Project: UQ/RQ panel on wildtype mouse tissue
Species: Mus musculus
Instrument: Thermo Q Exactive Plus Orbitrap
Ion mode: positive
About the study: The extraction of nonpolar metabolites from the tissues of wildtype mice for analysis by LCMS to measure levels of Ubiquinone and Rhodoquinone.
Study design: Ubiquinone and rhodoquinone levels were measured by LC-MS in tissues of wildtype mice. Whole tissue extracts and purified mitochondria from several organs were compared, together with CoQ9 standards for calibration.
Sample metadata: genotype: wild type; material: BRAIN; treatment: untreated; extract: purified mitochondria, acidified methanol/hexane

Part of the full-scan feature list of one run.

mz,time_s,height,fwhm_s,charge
868.451,606,3.4e4,27,-
799.672,606,3.0e4,8,-
867.453,607,4.0e4,15,-
875.743,607,2.7e4,7,-
903.594,607,3.9e4,2,-
931.582,607,3.0e4,27,-
891.612,607,4.2e4,45,-
833.728,607,2.6e4,1,-
827.557,607,2.4e4,2,-
824.621,608,2.3e4,2,-
775.548,608,3.5e4,3,-
940.465,608,2.7e4,1,-
864.577,608,3.5e4,12,-
799.677,609,2.7e4,1,-
774.530,609,6.9e4,2,-
865.582,609,2.3e4,3,1
824.626,609,2.2e4,1,-
798.525,609,2.3e4,1,-
903.593,609,4.5e4,2,-
931.587,609,2.9e4,3,-
946.487,610,2.3e4,14,-
803.686,610,2.3e4,15,-
772.603,610,3.2e4,6,-
880.472,611,5.8e4,9,-
908.631,611,6.0e4,51,-
856.600,611,5.4e4,2,-
903.565,611,3.9e4,1,-
857.578,611,2.3e4,3,-
966.480,611,3.7e4,32,-
927.547,611,3.6e4,1,-
949.518,611,3.5e4,10,-
859.527,611,6.8e4,12,-
800.661,611,3.7e4,11,-
772.619,611,3.2e4,2,1
852.553,611,2.4e4,3,1
968.488,611,3.1e4,21,-
857.599,611,2.9e4,4,-
824.627,611,2.6e4,3,-
752.536,612,2.5e4,11,-
854.587,612,2.5e4,2,-
770.515,612,2.2e4,3,-
856.573,612,4.5e4,1,-
859.541,612,7.3e4,3,-
878.579,613,3.8e4,14,-
882.606,613,2.2e4,13,-
872.714,613,2.6e4,29,1
833.727,613,2.9e4,4,-
927.541,613,4.1e4,1,-
824.609,613,2.2e4,3,-
882.474,613,2.7e4,6,-
915.620,614,2.3e4,1,-
880.473,614,5.9e4,1,-
842.588,614,3.0e4,12,-
770.507,614,2.6e4,3,-
932.607,614,2.3e4,19,-
914.599,614,2.8e4,5,-
935.542,615,2.7e4,4,-
824.625,615,2.8e4,7,-
827.572,615,2.2e4,1,-
880.595,615,5.3e4,3,-
903.592,615,4.4e4,5,-
828.542,615,3.1e4,6,-
940.453,615,2.2e4,2,-
822.638,616,4.4e4,9,-
875.743,616,3.2e4,9,-
854.588,616,2.4e4,2,-
852.543,616,2.4e4,2,-
857.576,616,2.4e4,2,-
798.535,617,2.4e4,10,-
927.522,617,3.3e4,7,-
880.505,617,6.0e4,4,-
824.612,617,2.3e4,1,-
828.543,617,3.0e4,1,-
854.586,617,2.3e4,1,-
935.554,618,3.0e4,3,-
828.566,618,3.0e4,2,-
752.538,619,2.6e4,3,-
944.479,619,3.5e4,1,-
772.600,619,3.4e4,23,-
796.627,620,3.2e4,3,-
903.591,620,4.4e4,24,-
857.577,620,2.4e4,1,-
914.599,620,2.4e4,2,-
799.673,620,2.8e4,9,-
965.483,620,3.3e4,3,-
856.574,621,4.4e4,3,-
882.491,621,2.7e4,3,-
927.539,621,3.0e4,1,-
852.549,621,2.7e4,1,1
861.542,621,2.7e4,2,-
859.538,621,6.4e4,2,-
857.601,621,2.5e4,2,-
914.572,621,2.3e4,2,-
800.646,622,3.7e4,2,-
914.597,622,2.3e4,1,-
924.739,622,2.4e4,12,-
856.599,623,4.9e4,1,-
878.577,623,3.9e4,10,-
875.743,623,3.0e4,36,-
730.583,623,2.5e4,6,-
856.574,624,4.5e4,1,-
704.583,624,4.1e4,56,1
800.666,624,3.3e4,9,-
852.555,624,3.2e4,3,-
752.536,624,2.4e4,9,1
880.587,624,5.2e4,19,-
880.507,624,5.6e4,5,-
824.629,624,2.4e4,4,-
935.547,624,2.6e4,26,-
854.589,625,2.5e4,1,-
842.591,625,2.9e4,16,-
859.529,625,6.8e4,7,-
949.515,625,3.1e4,6,-
824.616,625,2.5e4,5,-
927.523,626,3.1e4,8,-
851.488,626,2.6e4,21,-
856.601,626,4.2e4,2,-
770.492,626,4.2e4,1,-
822.623,626,4.1e4,1,-
927.535,627,3.1e4,2,-
796.618,627,3.0e4,35,-
861.549,627,2.4e4,2,-
949.520,627,2.7e4,2,-
915.621,628,2.2e4,3,-
856.600,628,4.7e4,1,-
828.542,628,3.2e4,7,-
852.545,628,2.4e4,10,-
854.591,628,2.6e4,8,-
690.506,628,3.7e4,38,-
824.629,629,2.7e4,6,-
732.555,629,2.4e4,31,1
949.509,629,2.9e4,2,-
903.567,629,3.7e4,2,-
880.504,630,5.3e4,16,-
927.536,630,3.0e4,1,-
881.596,630,2.5e4,1,-
882.478,630,3.0e4,16,-
914.597,630,2.6e4,20,1
822.639,630,3.9e4,34,-
856.573,631,4.5e4,30,-
833.727,631,2.6e4,14,-
949.518,631,2.6e4,1,-
798.531,631,2.5e4,4,-
859.533,632,6.5e4,4,-
708.493,632,2.4e4,2,-
878.570,632,3.2e4,1,-
833.724,632,2.8e4,2,-
777.555,633,2.6e4,22,-
800.658,633,2.8e4,1,-
770.512,633,4.1e4,38,-
913.592,633,5.1e4,2,-
734.673,633,2.5e4,53,-
882.592,634,2.3e4,2,-
927.522,634,2.6e4,6,-
800.654,634,3.3e4,3,-
752.542,634,2.5e4,6,-
931.517,635,2.7e4,2,-
852.544,635,2.5e4,2,-
799.674,636,3.0e4,15,-
859.532,636,6.1e4,7,-
891.603,636,3.1e4,2,-
833.730,636,2.4e4,4,-
868.448,636,2.3e4,4,-
827.556,636,2.3e4,21,-
898.736,637,3.5e4,62,-
845.545,637,2.2e4,8,-
854.590,637,2.6e4,8,-
861.548,637,2.5e4,3,-
833.709,637,2.3e4,1,-
881.593,638,2.9e4,2,-
864.576,638,2.4e4,2,-
852.548,638,2.3e4,7,-
878.579,638,3.7e4,15,-
800.658,638,3.2e4,1,-
752.538,638,2.7e4,2,-
851.484,639,2.4e4,2,-
861.537,639,2.6e4,4,-
800.644,639,2.8e4,1,-
931.527,639,2.9e4,1,-
949.504,639,2.5e4,1,-
927.524,640,2.8e4,19,-
864.565,640,2.3e4,2,-
868.448,640,2.6e4,6,-
833.709,641,2.8e4,2,-
800.660,641,2.7e4,1,-
842.595,642,2.5e4,1,-
800.660,642,3.0e4,4,-
899.727,642,2.3e4,19,-
859.530,642,5.9e4,20,-
752.542,642,3.1e4,2,-
717.525,643,5.6e4,47,-
880.513,643,4.4e4,1,1
903.591,643,4.2e4,10,-
861.549,643,2.5e4,2,-
864.575,643,2.4e4,6,-
851.487,644,2.6e4,6,-
903.565,644,3.9e4,1,-
842.593,645,2.6e4,2,-
854.581,645,2.4e4,8,-
833.727,645,2.5e4,13,-
